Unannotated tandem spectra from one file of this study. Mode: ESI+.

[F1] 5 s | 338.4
        Mass     Relative
       108.9           21
       110.8           24
       124.9           19
       128.0           24
       134.9           29
       141.9           26
       148.9           40
       155.9           27
       163.0           34
       170.0           38
       177.0           31
       184.0           38
       191.0           26
       198.0           50
       205.0           20
       212.1           54
       219.0           20
       226.1           56
       233.1           18
       240.1           55
       254.1           58
       268.1           53
       282.1           39
       303.2          542
       304.2           70
       320.2           32
       321.1          999
       322.2          104

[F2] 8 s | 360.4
        Mass     Relative
       134.7          107
       135.2           63
       164.8           73
       233.1           75
       234.0           61
       235.3           70
       242.7          241
       243.8           78
       244.8          264
       251.0           95
       268.2          362
       289.0          124
       291.1           83
       292.9           85
       301.1          129
       302.0          133
       302.9          999
       315.2          150
       322.7           91
       324.1          219
       324.9          290
       330.4           92
       341.3          754
       342.2          524
       343.1          402
       344.3          220
       352.4          115
       354.2          136

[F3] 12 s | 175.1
        Mass     Relative
        59.8          385
        69.9           13
        80.9           33
        85.9           75
        90.9           15
        92.9           40
        94.9           23
        98.8           20
       104.9           42
       111.9           19
       113.9           27
       115.8          311
       118.9          112
       129.8          232
       131.0           34
       131.9           74
       132.9          197
       133.8           37
       134.8           15
       140.0           13
       146.0           36
       146.9          164
       156.0           16
       156.9          999
       157.9          626
       158.9           13

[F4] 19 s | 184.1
        Mass     Relative
        59.8          125
        70.8           24
        80.8           10
        85.8          999
        86.9           23
       124.8          191
       142.7           35
       149.0           25
       166.0           18
       166.9          111

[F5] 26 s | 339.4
        Mass     Relative
       108.9           23
       110.8           25
       122.9           19
       128.0           29
       134.9           29
       136.9           21
       141.9           27
       148.9           42
       155.9           32
       163.0           39
       170.0           32
       177.0           32
       184.0           40
       191.0           30
       198.0           45
       205.0           22
       212.1           56
       219.0           25
       226.1           57
       240.1           57
       254.1           59
       268.1           47
       282.1           37
       303.2          536
       304.2          115
       320.4           26
       321.2          999
       322.2          220

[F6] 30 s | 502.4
        Mass     Relative
       385.0           50
       386.8          252
       434.7           88
       441.1          999
       443.3          103
       444.1           44
       444.8          153
       457.3          184
       458.3          129
       459.3          860
       472.4          469
       483.4          388
       484.3          606
       485.2          245
       493.3          220

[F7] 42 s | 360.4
        Mass     Relative
       117.0           90
       118.9          135
       164.9           87
       198.8          102
       213.0           68
       234.9           51
       240.1          245
       242.8          410
       243.8          217
       244.7          857
       268.2          999
       269.3          158
       291.9          360
       292.7          110
       299.5           85
       300.9          248
       302.0          410
       302.7          809
       313.1           68
       314.0           47
       315.0           59
       319.1          121
       341.2          484
       342.2          447
       343.2          331
       344.2          174
       354.5           49
       355.3           88

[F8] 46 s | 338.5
        Mass     Relative
       108.9           21
       110.8           23
       122.9           21
       128.0           21
       134.9           26
       139.0           24
       141.9           24
       148.9           41
       155.9           29
       163.0           38
       170.0           36
       177.0           30
       184.0           43
       191.0           26
       198.0           40
       212.0           54
       219.0           23
       222.9           19
       226.0           53
       240.1           61
       254.1           57
       268.1           48
       282.2           38
       303.2          546
       304.2          108
       320.2           26
       321.2          999
       322.2          171

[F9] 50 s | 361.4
        Mass     Relative
       132.9           64
       150.8           62
       196.9          122
       229.0           54
       231.0           60
       242.8          343
       244.8          589
       245.9           78
       250.1          202
       264.2          116
       268.2          245
       269.3          109
       289.2          156
       292.9          132
       300.1           88
       300.8          114
       302.7          999
       315.0          106
       316.3           87
       319.1           70
       324.9          342
       326.0          153
       334.1           61
       342.2          316
       343.1          556
       344.3          234
       352.0           81
       356.5          248

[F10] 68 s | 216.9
        Mass     Relative
        80.7          999
        90.8          141
        96.8           19
        98.8          107
       116.0           42
       117.9           27
       121.0           32
       147.0           33
       148.8          104
       158.8           50
       161.1           53
       171.0           16
       173.0           36
       174.0           20
       174.8          524
       175.8           45
       181.0           17
       188.0           45
       189.0           73
       192.9          191
       193.8           28
       196.5           16
       198.0          377
       199.0          259
       200.1           27

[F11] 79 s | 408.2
        Mass     Relative
       220.1          135
       221.0          562
       222.1          161
       236.1          145
       248.1          216
       249.0          402
       250.0          986
       266.0          999
       267.0          189
       278.0          194
       280.1           78
       290.0           43
       290.9           59
       292.0          141
       292.9           80
       294.1          105
       334.3           51
       349.1          210
       350.1           62
       350.9           67
       361.3          104
       362.2          567
       363.2           55
       379.0          278
       380.0          127
       389.3          279
       390.2          364
       391.2           82

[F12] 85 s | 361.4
        Mass     Relative
       220.0           71
       232.7          115
       234.7           80
       242.9          107
       244.9          308
       245.9           83
       246.9           83
       250.2          181
       268.2          231
       290.7          104
       292.8          173
       293.9          128
       300.9          178
       302.8          527
       304.0          126
       324.2          138
       324.9          146
       332.1          103
       332.6          123
       337.3          138
       338.0           77
       342.2          299
       343.1          999
       344.1          307
       345.1          297
       354.3           73
       355.2           77
       356.3          220

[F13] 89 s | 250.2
        Mass     Relative
        80.8          229
        82.8           34
        94.9          151
       109.0           83
       121.0           35
       123.0           79
       134.9          187
       136.0          157
       149.0           37
       152.9          241
       164.9           36
       191.1           38
       193.0          237
       194.0          109
       204.0           92
       206.0          211
       207.1          178
       209.0           75
       221.1          257
       222.0           36
       223.0          189
       225.0           37
       231.1          707
       232.1          514
       233.0          999
       240.9          160

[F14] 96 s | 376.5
        Mass     Relative
       250.2           48
       251.1          110
       256.8          114
       258.8          999
       260.0           43
       260.8          245
       284.4          203
       308.8          168
       316.9          310
       318.8          751
       331.2          172
       340.8          152
       357.3          409
       358.3          721
       359.3          155
       370.2          516
       372.3          173

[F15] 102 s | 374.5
        Mass     Relative
       251.0          227
       255.9           37
       256.8          759
       257.8           35
       258.8          691
       306.9           90
       315.0          200
       315.9          186
       316.8          562
       355.3          291
       356.3          254
       357.1           75
       358.2           71
       370.2          999

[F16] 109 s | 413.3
        Mass     Relative
       188.9           34
       294.7           57
       296.7           60
       301.1          772
       352.9          113
       354.8          235
       369.2           15
       376.4          999
       393.8          737
       394.5           41
       395.1          176
       396.1           82

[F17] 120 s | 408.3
        Mass     Relative
       220.1          123
       221.1          419
       222.1          118
       236.1          167
       248.1          263
       249.1          483
       250.0          925
       266.0          999
       267.1          302
       278.1          260
       280.1          146
       290.9           58
       292.1          185
       292.8          109
       294.1           90
       305.1           50
       319.1           87
       349.1          574
       350.2          159
       350.8           52
       361.3          235
       362.2          471
       363.2          191
       379.0          434
       380.0          227
       389.3          357
       390.2          563
       391.2           99

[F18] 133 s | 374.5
        Mass     Relative
       251.0          180
       256.8          359
       258.0          121
       258.8          255
       262.0           66
       313.1           48
       314.0           91
       315.1          172
       315.9           23
       316.8          420
       355.3          182
       356.2          507
       357.2          147
       368.2           67
       370.2          999
       371.2           50

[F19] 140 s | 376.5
        Mass     Relative
       234.1           45
       250.2          177
       251.0          183
       256.7           87
       257.9          114
       258.7          507
       260.1           71
       260.8          248
       262.0           71
       263.2           74
       264.2           47
       276.1           63
       278.2           48
       308.9          113
       315.2           44
       316.8           85
       317.9           89
       318.7          581
       331.1          192
       340.8          117
       356.3           60
       357.3          411
       358.2          671
       359.1          370
       366.2           29
       370.3          999
       371.2          217
       372.3          333

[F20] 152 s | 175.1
        Mass     Relative
        59.8          427
        69.9           19
        85.9           15
       111.9           18
       113.9           30
       115.8          336
       119.0           28
       129.9          236
       131.0           14
       132.0           15
       132.8           49
       133.8           19
       139.9           16
       147.0           38
       155.9           13
       156.9          999
       157.9          654
       159.0           17

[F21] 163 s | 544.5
        Mass     Relative
       184.0           15
       426.7           17
       428.1           18
       428.7           56
       476.6           26
       483.2           89
       484.2           46
       485.1          999
       486.3          132
       487.1           14
       508.3           13
       515.1           14
       516.4           41
       525.2          142
       526.3          133
       527.2          100
       528.3           40
       534.9           30
       535.6           22

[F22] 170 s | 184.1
        Mass     Relative
        59.8          125
        70.8           26
        85.8          999
        87.0           15
       114.0           11
       124.8          193
       128.0           12
       142.8           33
       149.0           61
       165.0           12
       166.0           25
       166.9          231

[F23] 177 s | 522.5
        Mass     Relative
       183.9          373
       270.3           56
       280.2           11
       298.3           90
       396.7           16
       405.9           20
       406.7           36
       433.2           10
       454.7           12
       461.1          234
       462.3           40
       463.4           19
       464.0           12
       464.7           30
       479.3          100
       485.9           16
       494.4           20
       503.3           66
       504.2          999
       505.3           73

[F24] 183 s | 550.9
        Mass     Relative
       184.0           42
       237.1           19
       298.2          999
       299.3           61
       313.3           57
       422.2           19
       432.7          193
       433.9           17
       434.7          200
       461.2           19
       463.2          209
       490.9           18
       492.8          161
       495.2           85
       506.4           73
       507.3          103
       522.3           59
       532.3          303
       533.2          224
       534.2          137

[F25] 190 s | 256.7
        Mass     Relative
        80.8           62
        82.9           43
        85.0           12
        87.9          412
        94.9           13
        97.0           13
        99.9           28
       101.8          354
       115.9          199
       130.0          114
       135.0           19
       138.8           18
       140.7           21
       144.0           77
       158.0           74
       172.1           79
       186.1           67
       196.7          359
       198.7          999
       200.1          134
       210.0           25
       213.0           27
       214.1           70
       220.1           20
       228.0           35
       238.1           78
       239.0           57
       240.0           21

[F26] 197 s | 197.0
        Mass     Relative
        80.7          999
        94.9           12
       141.0           13
       154.9           21
       155.9           12
       161.0           16
       163.1           58
       169.1           54
       178.0           34
       178.9          591
       179.9           62
       180.9          145

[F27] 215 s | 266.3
        Mass     Relative
        80.9           95
        94.9          149
        96.9           81
       108.9           82
       110.9           61
       121.0           86
       123.0           67
       135.0          105
       136.9           49
       149.0          111
       151.0           99
       163.0           78
       198.8          238
       206.9           85
       208.9          180
       220.0          720
       225.0           50
       238.0          170
       242.9           70
       246.1           88
       247.1          999
       248.0          634
       249.1          263
       250.0           50
       250.9          206
       252.9           98
       256.0           42
       262.1          107

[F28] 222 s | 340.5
        Mass     Relative
       121.0           21
       128.0           20
       135.0           21
       149.0           24
       150.0           19
       164.0           20
       171.1           21
       184.0           22
       185.1           21
       198.1           20
       199.1           26
       212.1           21
       213.1           33
       222.9           23
       226.1           21
       227.2           44
       240.1           23
       241.1           45
       255.1           44
       269.1           45
       283.1           52
       303.2           32
       304.2          560
       305.2          105
       321.2           41
       322.2          999
       323.2          218
       325.0           22

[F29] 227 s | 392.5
        Mass     Relative
       216.9           88
       219.0          128
       236.1          420
       237.1           42
       250.1          607
       251.1           46
       256.8          111
       261.1           48
       262.0          405
       264.1          250
       264.9           58
       266.8          191
       274.9           43
       276.1          150
       277.0          139
       281.1          139
       294.3          101
       324.8          149
       331.1           79
       333.0           98
       334.0           43
       335.0          163
       347.1           44
       349.0           99
       356.8           58
       373.3          156
       374.1          999
       375.2          205

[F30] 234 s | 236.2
        Mass     Relative
        80.8          112
       109.9          411
       132.9          343
       137.0          104
       137.9          154
       152.0          410
       157.9          124
       162.0          468
       165.9          999
       174.8          969
       176.8          634
       178.0          135
       179.0          528
       180.0          145
       190.0          215
       191.0          195
       191.9          259
       193.0          125
       194.1          190
       194.8          704
       206.0          157
       207.1          624
       208.0          172
       209.0          106
       212.9          562
       217.0          822
       218.0          476
       219.0          537

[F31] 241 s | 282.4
        Mass     Relative
        94.9           21
       134.0           75
       164.9           48
       211.0           45
       222.9           42
       240.8           77
       242.8           45
       244.8          370
       246.8          511
       252.2          122
       264.2          739
       265.1          340
       266.0          999
       267.0          351

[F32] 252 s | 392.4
        Mass     Relative
       164.0           39
       216.8           33
       219.0           50
       221.1           39
       222.1           65
       236.1          417
       250.1          634
       251.2           69
       256.8           40
       261.1           53
       262.0          468
       264.1          210
       266.8           78
       276.2          159
       277.0           97
       278.2           34
       281.1           39
       290.2           46
       294.3          187
       305.2           38
       324.8           35
       333.0           65
       334.9          166
       349.1           40
       356.8           33
       373.2          149
       374.2          999
       375.2          201

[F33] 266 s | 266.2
        Mass     Relative
        80.9          119
        94.9          107
        96.9           88
       109.0           86
       110.9           71
       121.0           41
       123.0           43
       134.9          103
       137.0           36
       149.0           98
       151.0          119
       163.1           69
       165.1           47
       177.0           52
       198.8           72
       207.0           48
       208.9           69
       220.1          413
       237.1           35
       238.0          163
       246.0          135
       247.1          999
       248.0          425
       249.1          196
       250.9          127
       252.9           44
       262.1           98
       266.0           45

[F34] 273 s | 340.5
        Mass     Relative
       127.9           19
       148.9           21
       149.9           21
       156.0           18
       163.1           20
       164.1           23
       170.1           19
       171.0           18
       178.0           18
       184.0           21
       185.0           22
       198.0           19
       199.1           28
       212.1           24
       213.0           35
       226.1           21
       227.1           37
       240.1           19
       241.1           43
       255.1           45
       269.1           37
       283.1           41
       303.2           20
       304.2          540
       305.2           56
       321.2           38
       322.2          999
       323.2          105

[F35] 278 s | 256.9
        Mass     Relative
        80.8           84
        82.9           49
        87.9          497
        94.9           34
        96.9           56
        99.9           38
       101.9          417
       115.9          256
       121.0           31
       129.9          122
       138.8           29
       140.8           21
       144.0          102
       149.0           20
       158.1           86
       172.1           91
       186.1           89
       196.8          307
       198.7          999
       200.1           85
       210.1           29
       213.0           38
       214.1           56
       220.0           22
       221.1           55
       228.0           43
       238.1          105
       239.1          107

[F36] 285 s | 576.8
        Mass     Relative
       265.2          117
       320.3          138
       447.2          145
       450.7           83
       456.4          247
       458.8          201
       459.6          251
       460.1          140
       460.6          315
       487.2          212
       499.3           92
       508.6          385
       515.3          140
       516.3          178
       518.3          797
       530.4          175
       533.3          114
       540.0          161
       540.6          145
       542.2          213
       544.9           81
       552.7          117
       554.8          109
       557.3          328
       558.0          999
       558.8          390
       559.4          596
       561.3          123

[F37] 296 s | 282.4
        Mass     Relative
        94.9           46
       108.9           12
       121.0           25
       123.0           11
       134.0          422
       135.0           32
       149.0           26
       163.0           46
       164.9           44
       170.0           79
       196.8           74
       210.1           67
       211.1          392
       212.1           23
       222.9           34
       224.8           56
       226.2           34
       236.0           44
       238.2           12
       244.9           62
       247.1          516
       252.3          100
       254.0           27
       263.2           38
       264.1          843
       265.1          999
       266.0          846
       267.0          348

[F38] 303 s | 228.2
        Mass     Relative
        80.9           10
        94.9           30
        97.0           26
       108.9           26
       110.9           16
       112.9           17
       114.9           13
       127.0           10
       128.9           22
       133.0           11
       135.0           13
       147.0           14
       151.0           33
       155.0           21
       168.9           14
       171.0           14
       175.0          324
       186.9           40
       192.0           46
       193.0          816
       194.1           32
       204.8           16
       209.0           82
       210.0          701
       211.0          999
       212.1           36

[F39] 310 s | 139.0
        Mass     Relative
        73.9           52
        80.7          999
        82.9           12
        92.9           18
        94.9           33
        95.9           70
        96.8           55
        97.8          102
        98.8           28
       109.9           12
       110.9           35
       121.0          129

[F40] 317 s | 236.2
        Mass     Relative
        80.8          250
        82.8          160
       109.9          430
       132.8          448
       137.9          122
       152.0          455
       162.0          454
       163.0           79
       165.9          999
       167.0           76
       175.0          324
       176.9          356
       178.0          141
       179.1          630
       180.1          214
       190.0          242
       193.0          151
       194.0           73
       194.9          973
       200.9           86
       206.1          161
       207.1          649
       208.0           75
       212.9          859
       213.8           70
       217.1          666
       218.0          513
       218.9          520

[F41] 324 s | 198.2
        Mass     Relative
        80.7          251
        82.7          147
       140.0           17
       152.0           21
       156.9           39
       163.1           42
       169.1           29
       170.0           25
       178.9          999
       179.9          277
       180.9          144

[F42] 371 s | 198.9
        Mass     Relative
        80.7          679
        82.7          375
        94.9           14
        96.9           15
       100.0           17
       107.0           11
       109.0           13
       111.0           33
       114.0           47
       121.0           12
       123.0           17
       125.0           17
       128.0           52
       139.0           13
       142.0           42
       156.9           19
       157.9           56
       163.0          411
       164.0           37
       170.0           11
       171.0           10
       180.0          115
       181.0          999
       182.0           99

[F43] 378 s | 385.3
        Mass     Relative
       170.9           22
       256.7          316
       258.7          422
       266.8          205
       268.8          155
       273.0           18
       283.1           18
       287.1          999
       316.7          158
       324.5          308
       326.0           35
       326.8          289
       328.1           92
       366.2          310
       367.2          377
       368.3           91

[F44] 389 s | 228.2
        Mass     Relative
        94.9           31
        96.9           26
       109.0           31
       111.0           14
       112.9           11
       114.9           16
       127.0           11
       129.0           21
       132.9           14
       135.0           12
       147.0           14
       151.0           26
       155.0           13
       171.0           11
       175.0          366
       186.9           18
       192.1           47
       193.0          839
       209.0           76
       210.0          642
       211.0          999

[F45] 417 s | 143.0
        Mass     Relative
        68.9           15
        69.9           10
        72.0           16
        74.9           11
        82.7          386
        83.9           52
        85.9           50
        96.9           92
        97.9           25
        99.9           40
       100.8           67
       101.7          895
       102.8           29
       113.9           20
       114.9           22
       118.9           10
       119.9          440
       123.9           24
       124.8          999
       126.0           63
       128.0           16

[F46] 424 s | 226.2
        Mass     Relative
        80.9           16
        90.8           27
        94.9           18
        98.8           86
       107.8           21
       108.9           21
       110.9           20
       114.0           16
       127.9           14
       129.0           66
       135.0           19
       158.8          771
       167.0           36
       168.9           20
       170.0           26
       173.0           65
       179.0           26
       180.0           18
       183.0           24
       184.9           99
       191.0          415
       197.1           47
       198.0           22
       206.9          212
       208.0          831
       209.0          999
       210.0           51
       226.0           34

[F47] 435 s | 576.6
        Mass     Relative
       265.2          255
       320.3          227
       339.4           63
       455.4          191
       456.5          160
       458.0          250
       458.8          217
       459.7          169
       460.7          508
       487.2          150
       508.6          265
       515.6          102
       516.5          288
       517.9          568
       518.6          541
       519.1          129
       521.2          148
       530.2          383
       533.2          239
       539.7          113
       540.6          173
       548.0          260
       557.3          638
       557.8          146
       558.3          529
       559.3          999
       562.5           48
       565.4           51

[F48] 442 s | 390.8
        Mass     Relative
       148.9           27
       216.9          220
       236.1          293
       250.1          402
       254.8          141
       264.2          236
       264.8          405
       272.8          261
       274.0           54
       274.8          123
       276.2           86
       278.1           50
       292.3          629
       293.4          115
       294.5           26
       322.7          251
       331.0          119
       332.9          404
       344.2           25
       354.0           26
       354.9          135
       362.3          262
       372.2          999
       373.2          727
       374.2          420

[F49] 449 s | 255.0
        Mass     Relative
        80.8           69
        82.9           26
        87.9          141
        96.9           37
       101.9          120
       109.0           23
       111.0           18
       114.0           21
       116.0           77
       120.9           18
       123.0           17
       130.0           31
       135.0           29
       138.8           52
       142.0           17
       149.0           27
       158.0           26
       163.1           24
       172.1           39
       186.1           31
       194.0           67
       195.0           68
       196.7          999
       200.1           22
       219.1          318
       236.1          171
       237.0          571
       238.0           29

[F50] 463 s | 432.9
        Mass     Relative
       196.8          149
       198.8          299
       200.8           86
       256.8           38
       314.8          571
       315.8           57
       316.7          748
       364.7           85
       372.1          125
       372.7          158
       374.3          999
       375.0          185
       387.1           31
       388.2           61
       396.0          129
       396.8          157
       414.2          418
       415.3          351

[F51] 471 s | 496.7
        Mass     Relative
       184.0           57
       270.4           27
       376.2           57
       378.8          109
       379.9           67
       380.7          338
       428.7          166
       435.2          999
       436.6           24
       438.1          513
       438.8          111
       439.3           51
       440.1          455
       452.2          173
       469.1           28
       477.4           90
       478.3          838
       479.3          384
       480.1          105
       481.2          191
       482.1          461
       483.1          320

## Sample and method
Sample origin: Homo sapiens, Escherichia coli
Instrument: LTQ FT
Study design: Human A549 epithelial cells were incubated with bacteria (E. coli, P. aeruginosa, S. salivarius) or phage for 24 hours and analysed by nanoDESI-MS/MS. The design compares bacteria-exposed cells with untreated control cells across several m/z scan ranges.
Preparation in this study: A549 cells incubated with bacterial cultures for 24 h, some rinsed with chloroform; nanoDESI-MS/MS on LTQ FT, data dependent, scan ranges 120-600, 600-1200, 1200-2000 m/z.
Sample: material: A549 epithelial cells; method: nanoDESI scan range 120-600 m/z; time: 24 hours; treatment: E. coli co-culture
Study: A549 Epithelial cell Bacteria Interaction NanoDESI-MS/MS
